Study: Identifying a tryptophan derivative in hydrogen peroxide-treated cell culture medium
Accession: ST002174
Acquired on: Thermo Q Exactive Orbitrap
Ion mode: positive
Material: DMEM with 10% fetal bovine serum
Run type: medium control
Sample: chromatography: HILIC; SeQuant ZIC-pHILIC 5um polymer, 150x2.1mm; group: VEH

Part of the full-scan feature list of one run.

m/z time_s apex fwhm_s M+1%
294.1535 411 2.8e5 26 -
115.0868 411 2.7e5 9 -
124.0852 411 2.1e5 14 -
121.0779 411 1.1e5 12 -
205.1177 411 1.0e5 20 -
387.1998 411 9.7e4 17 -
421.1363 411 5.8e4 18 -
121.0648 411 5.7e4 18 -
110.0779 411 5.5e4 14 -
102.0467 411 5.3e4 8 -
397.1097 411 4.9e4 21 -
404.2167 411 4.9e4 8 -
135.1166 411 4.4e4 10 -
226.1938 411 3.9e4 17 -
461.6247 411 3.9e4 14 -
442.2056 411 3.7e4 18 -
628.3232 411 3.6e4 14 -
363.1728 411 3.6e4 9 -
161.1069 411 3.4e4 13 -
279.2540 411 3.3e4 11 -
186.9367 411 2.9e4 15 -
518.2124 411 2.8e4 10 -
279.0923 411 2.8e4 24 -
187.1071 411 2.7e4 44 -
320.2420 411 2.7e4 26 -
167.0834 412 2.8e5 17 14
91.0547 412 2.4e5 16 -
190.0856 412 2.1e5 17 -
331.1275 412 2.0e5 17 27
204.1223 412 1.7e5 23 -
140.0791 412 1.4e5 13 -
158.0896 412 1.4e5 16 -
148.0390 412 1.3e5 21 -
114.0729 412 1.3e5 17 -
198.0948 412 1.2e5 18 -
193.0941 412 1.2e5 83 -
167.1293 412 8.3e4 8 -
223.0333 412 7.9e4 18 -
174.1063 412 7.8e4 10 -
165.4941 412 6.2e4 8 -
353.1459 412 6.2e4 16 -
105.0701 412 6.1e4 17 -
166.6806 412 5.7e4 12 -
199.1157 412 5.4e4 18 -
98.0780 412 5.4e4 9 -
254.0899 412 5.2e4 10 -
251.1606 412 5.0e4 25 -
190.0492 412 4.6e4 21 -
304.2472 412 4.4e4 13 -
256.1071 412 3.9e4 28 -
904.7855 412 3.8e4 13 -
407.1368 412 3.7e4 16 -
105.0661 412 3.6e4 9 -
270.1076 412 3.4e4 22 -
544.2170 412 3.3e4 9 -
353.4287 412 3.3e4 20 -
165.4989 412 3.2e4 13 -
166.6755 412 2.8e4 17 -
186.1846 412 2.8e4 21 -
124.0407 412 2.7e4 28 -
760.5825 412 2.7e4 17 -
152.1071 414 1.1e5 14 -
534.2528 414 7.0e4 12 -
93.0703 414 5.8e4 18 -
182.0806 414 5.1e4 13 -
168.0683 414 4.7e4 13 -
152.0728 414 3.5e4 12 -
104.1072 414 3.3e4 10 -
353.4316 414 3.2e4 9 -
176.0279 414 3.0e4 13 -
301.1707 414 3.0e4 22 -
369.1105 414 2.9e4 16 -
144.9502 414 2.7e4 65 -
327.0069 414 2.7e4 23 -
120.0089 415 8.0e4 21 -
332.1674 415 3.0e4 17 -
176.0719 416 1.7e5 8 -
284.1246 416 4.9e4 15 -
286.0852 416 4.0e4 21 -
137.0815 416 3.7e4 21 -
175.1514 416 3.5e4 17 -
159.1124 416 3.2e4 25 -
246.1439 416 2.8e4 17 -
456.8813 416 2.7e4 17 -
74.1085 416 2.6e4 94 -
220.0765 417 1.7e5 21 -
212.0400 417 9.5e4 8 -
129.0787 417 6.1e4 8 -
384.0666 417 6.1e4 21 -
98.9845 417 5.0e4 21 -
102.0553 417 4.8e4 48 -
118.0685 417 4.8e4 19 -
302.1227 417 4.0e4 12 -
164.0373 417 3.8e4 17 -
219.0968 417 3.0e4 12 -
136.0616 419 1.4e5 36 -
115.0585 419 1.3e5 18 -
208.1188 419 1.1e5 21 -
573.1723 419 1.0e5 18 19
250.0417 419 4.7e4 9 -
186.1230 419 4.7e4 62 -
265.1385 419 4.6e4 22 -
444.4033 419 4.5e4 22 -
440.0619 419 2.8e4 18 -
75.0559 419 2.7e4 79 -
116.0619 420 7.3e4 26 -
72.0635 420 3.7e4 17 -
233.1488 420 3.3e4 18 -
152.0736 420 3.2e4 11 -
166.1261 421 8.0e4 8 -
214.0636 421 5.3e4 19 -
148.0601 421 4.0e4 19 -
73.0766 422 1.5e5 6 -
137.0457 422 1.4e5 17 -
218.0709 424 2.6e4 17 -
228.0970 425 1.2e5 19 -
112.0508 426 3.1e5 15 -
97.9917 426 1.4e5 31 -
137.0822 426 5.8e4 7 -
220.1170 426 5.5e4 5 -
105.0742 426 4.7e4 33 -
299.1091 426 3.2e4 13 -
111.0919 426 2.8e4 76 -
123.0666 426 2.8e4 15 -
128.9535 427 2.3e5 12 -
174.0757 427 1.5e5 19 -
114.0574 427 8.3e4 17 -
141.0506 427 2.9e4 27 -
86.0606 429 2.0e5 22 -
113.0542 429 1.2e5 15 -
231.1071 429 8.6e4 18 -
396.9149 429 3.5e4 19 -
229.1005 429 2.9e4 17 -
132.1288 430 2.3e5 5 -
110.0352 431 5.1e4 12 -
262.1639 431 3.6e4 21 -
203.0807 431 3.5e4 18 -
128.0455 431 3.0e4 13 -
124.0869 433 3.3e5 23 6
188.1275 433 2.5e5 20 9
127.0615 433 4.3e4 14 -
177.0875 434 2.4e5 20 -
216.0574 434 5.5e4 17 -
168.0763 435 2.4e5 20 -
86.1112 435 2.2e5 5 -
212.1491 435 1.5e5 5 -
221.0911 435 1.4e5 22 -
183.0870 435 1.2e5 16 -
139.1481 437 2.6e5 9 -
132.0189 437 1.5e5 7 -
139.0292 437 3.5e4 5 -
387.1521 437 3.5e4 20 -
211.9257 437 2.9e4 12 -
760.5820 437 2.8e4 20 -
140.1248 438 4.9e4 8 -
218.1533 438 3.1e4 8 -
73.0766 439 2.0e5 5 -
156.0764 439 5.4e4 29 -
122.0714 439 4.0e4 9 -
423.2759 439 3.1e4 9 -
131.6818 439 2.7e4 14 -
173.1279 441 3.0e5 17 -
212.1504 441 1.8e5 16 -
144.1015 441 1.0e5 20 -
180.1450 441 8.3e4 16 -
240.2060 441 7.3e4 34 -
118.0651 441 6.4e4 18 -
285.1772 441 5.7e4 13 -
329.1409 441 4.8e4 13 -
236.1235 441 3.9e4 22 -
292.1944 441 3.4e4 13 -
336.1581 441 3.2e4 10 -
161.1005 441 3.1e4 17 -
94.0455 441 2.8e4 34 -
131.6852 441 2.6e4 15 -
86.1114 442 3.4e5 16 5
192.0647 442 2.4e5 16 13
212.0393 442 1.5e5 20 -
343.1884 442 1.3e5 20 -
154.0833 442 1.2e5 16 -
183.0824 442 7.2e4 16 -
213.0939 442 5.5e4 27 -
355.2074 442 5.4e4 13 -
137.1122 442 4.7e4 14 -
206.1283 442 4.1e4 7 -
432.2364 442 3.6e4 14 -
85.0766 442 3.4e4 13 -
120.0445 442 3.2e4 17 -
253.0550 442 3.2e4 17 -
319.0952 442 2.9e4 50 -
326.1912 442 2.8e4 14 -
349.1857 442 2.8e4 12 -
176.0652 443 3.4e5 18 -
86.0826 443 2.9e5 17 -
231.0731 443 2.5e5 16 8
94.0655 443 1.4e5 17 -
178.1067 443 1.3e5 17 -
136.0753 443 1.2e5 17 -
252.1009 443 5.1e4 22 -
303.5225 443 4.0e4 12 -
416.2592 443 3.0e4 17 -
163.0860 443 2.9e4 15 -
100.0509 443 2.8e4 20 -
86.1402 445 5.2e4 9 -
86.0532 445 5.1e4 14 -
146.0596 445 4.5e4 18 -
628.3215 445 3.0e4 17 -
353.4280 445 2.6e4 53 -
514.3107 445 2.6e4 43 -
186.9364 445 2.6e4 51 -
139.0881 446 2.2e5 8 -
86.0820 446 2.1e5 21 9
91.1073 446 1.7e5 17 -
217.0674 446 7.3e4 20 -
92.0941 446 6.2e4 8 -
263.1954 446 6.0e4 13 -
342.1687 446 4.6e4 20 -
408.2214 446 4.3e4 44 -
131.6819 446 3.7e4 8 -
183.1850 446 3.5e4 27 -
179.0300 446 3.2e4 18 -
279.2514 446 3.0e4 20 -
139.0892 447 2.8e5 18 -
246.0952 447 2.0e5 21 -
259.1026 447 1.2e5 16 -
194.0839 447 9.8e4 44 -
467.1872 447 4.2e4 17 -
266.1602 447 4.0e4 13 -
293.1274 447 3.4e4 21 -
174.1311 447 3.3e4 13 -
253.2265 447 3.3e4 16 -
86.1111 448 2.3e5 6 -
140.1249 448 6.6e4 6 -
132.1573 450 6.4e4 8 -
102.0665 451 9.1e4 14 -
195.0983 451 4.2e4 12 -
121.0721 451 3.7e4 10 -
124.0870 452 1.3e5 82 -
88.0761 452 1.0e5 10 -
135.0382 452 7.4e4 5 -
131.0533 452 4.3e4 8 -
204.0694 452 4.0e4 17 -
157.0482 452 3.7e4 18 -
176.0927 454 3.1e5 17 -
146.0809 454 5.0e4 31 -
137.0708 454 4.2e4 25 -
167.1305 455 2.5e5 9 -
237.0860 455 1.4e5 18 -
133.0596 455 1.2e5 18 -
268.1029 455 8.5e4 19 -
332.0952 455 6.6e4 19 -
148.9929 455 4.3e4 20 -
171.0758 455 3.8e4 19 -
216.0970 455 3.7e4 17 -
245.0693 455 3.2e4 13 -
264.0070 455 3.1e4 15 -
149.0818 456 7.0e4 19 -
76.0763 456 6.4e4 18 -
164.0913 456 4.8e4 12 -
138.0426 456 3.6e4 15 -
307.0427 457 3.2e5 20 -
134.0631 457 2.3e5 18 -
163.0790 457 1.8e5 14 -
164.0824 457 1.6e5 15 -
136.0634 457 1.6e5 15 -
319.0534 457 7.3e4 23 -
141.0655 457 6.9e4 19 -
192.9438 457 6.2e4 17 -
87.0549 457 5.1e4 18 -
137.0751 457 3.9e4 17 -
175.0709 457 3.7e4 23 -
106.0686 457 3.6e4 10 -
125.0379 457 3.3e4 58 -
107.9671 459 3.4e5 18 -
135.0376 459 8.6e4 9 -
435.1724 459 7.6e4 10 -
84.0449 459 7.3e4 21 -
211.0560 459 6.7e4 13 -
225.0286 459 6.7e4 15 -
277.9209 459 3.7e4 17 -
123.9407 459 3.7e4 13 -
378.1794 459 2.9e4 13 -
74.0870 459 2.8e4 5 -
373.0606 459 2.6e4 8 -
189.0741 460 2.7e5 17 -
184.0024 460 5.1e4 14 -
89.0553 460 4.8e4 14 -
209.0513 460 3.9e4 11 -
376.0463 460 3.0e4 15 -
400.1815 461 1.6e5 15 19
127.0614 461 1.6e5 15 -
204.0551 461 8.1e4 19 -
135.0945 461 7.1e4 22 -
404.0308 461 4.4e4 15 -
130.0863 461 4.3e4 14 -
296.0333 461 3.5e4 9 -
175.1071 461 2.7e4 23 -
171.1375 461 2.6e4 38 -
167.1320 462 3.0e5 15 -
212.1503 462 1.7e5 8 -
133.1327 462 7.7e4 6 -
213.0932 462 4.1e4 10 -
177.0766 462 3.8e4 19 -
106.0865 464 3.0e5 17 -
145.1332 464 6.3e4 17 -
274.0698 464 4.3e4 14 -
407.1982 464 4.0e4 10 -
308.0461 464 3.9e4 18 -
143.0393 464 3.2e4 9 -
258.0926 464 2.7e4 14 -
196.1098 465 5.5e4 18 -
217.0956 465 4.1e4 18 -
97.0651 465 3.5e4 17 -
139.0893 466 3.5e5 6 -
98.0717 466 3.1e5 5 -
112.0507 466 2.1e5 17 -
210.0785 466 1.9e5 17 -
92.0944 466 1.6e5 16 -
87.0939 466 1.5e5 15 -
206.1028 466 1.5e5 8 -
140.0814 466 1.1e5 50 -
137.0820 466 1.1e5 9 -
80.0500 466 9.4e4 18 -
74.0872 466 8.4e4 9 -
122.0714 466 7.4e4 18 -
127.0865 466 5.5e4 28 -
137.1122 466 5.2e4 17 -
130.0864 466 4.4e4 9 -
128.0818 466 4.1e4 13 -
123.0666 466 4.0e4 14 -
166.0970 466 3.7e4 65 -
215.2224 466 3.6e4 44 -
456.8813 466 3.1e4 25 -
114.0663 466 3.1e4 38 -
423.2761 466 2.7e4 10 -
133.0988 468 3.5e5 17 -
212.0396 468 1.5e5 12 -
343.1884 468 1.5e5 17 -
214.0981 468 9.4e4 38 -
200.0479 468 8.5e4 23 -
113.0540 468 7.9e4 17 -
265.0630 468 6.5e4 18 -
236.1234 468 5.6e4 13 -
325.1971 468 5.0e4 13 -
261.0424 468 3.5e4 9 -
904.7724 468 3.1e4 32 -
212.2620 468 3.0e4 36 -
226.1925 468 2.6e4 28 -
91.1073 469 3.0e5 13 -
115.0608 469 2.7e5 14 -
190.1066 469 2.0e5 27 -
212.1511 469 1.8e5 9 -
154.0833 469 1.3e5 15 -
114.0574 469 7.6e4 13 -
263.1954 469 7.4e4 13 -
180.1450 469 6.1e4 15 -
370.2323 469 5.9e4 18 -
285.1773 469 5.8e4 12 -
350.2058 469 5.2e4 14 -
216.0848 469 4.9e4 20 -
342.1686 469 4.8e4 10 -
184.0631 469 4.3e4 17 -
193.0998 469 3.7e4 13 -
416.2590 469 3.6e4 13 -
292.1945 469 2.7e4 10 -
176.0652 470 1.5e5 10 -
301.0920 470 1.2e5 19 -
115.0754 470 4.6e4 19 -
153.0706 470 4.0e4 11 -
227.1791 470 3.7e4 13 -
270.2127 470 3.4e4 6 -
326.1911 470 3.2e4 9 -
141.0503 470 3.0e4 17 -
461.6222 470 2.9e4 28 -
139.1481 472 3.5e5 6 -
106.0501 472 2.3e5 6 -
132.1565 472 1.0e5 21 -
280.1380 472 7.8e4 18 -
336.1752 472 6.7e4 10 -
132.2850 472 5.1e4 5 -
82.0656 472 5.0e4 14 -
251.1236 472 4.0e4 13 -
117.1023 472 3.6e4 16 -
293.1274 472 3.4e4 13 -
432.2368 472 3.4e4 12 -
329.1411 472 2.9e4 6 -
132.5198 472 2.9e4 8 -
131.6820 472 2.9e4 15 -
132.5233 472 2.7e4 22 -
86.1111 473 3.4e5 8 10
139.0884 473 2.9e5 8 -
132.1572 473 6.7e4 15 -
194.0475 473 5.0e4 17 -
342.0676 473 4.9e4 18 -
183.0824 473 3.8e4 8 -
132.9644 473 3.0e4 39 -
212.0378 474 1.8e5 20 -
205.0812 474 1.2e5 17 -
127.0726 474 8.7e4 15 -
118.0628 474 8.5e4 15 -
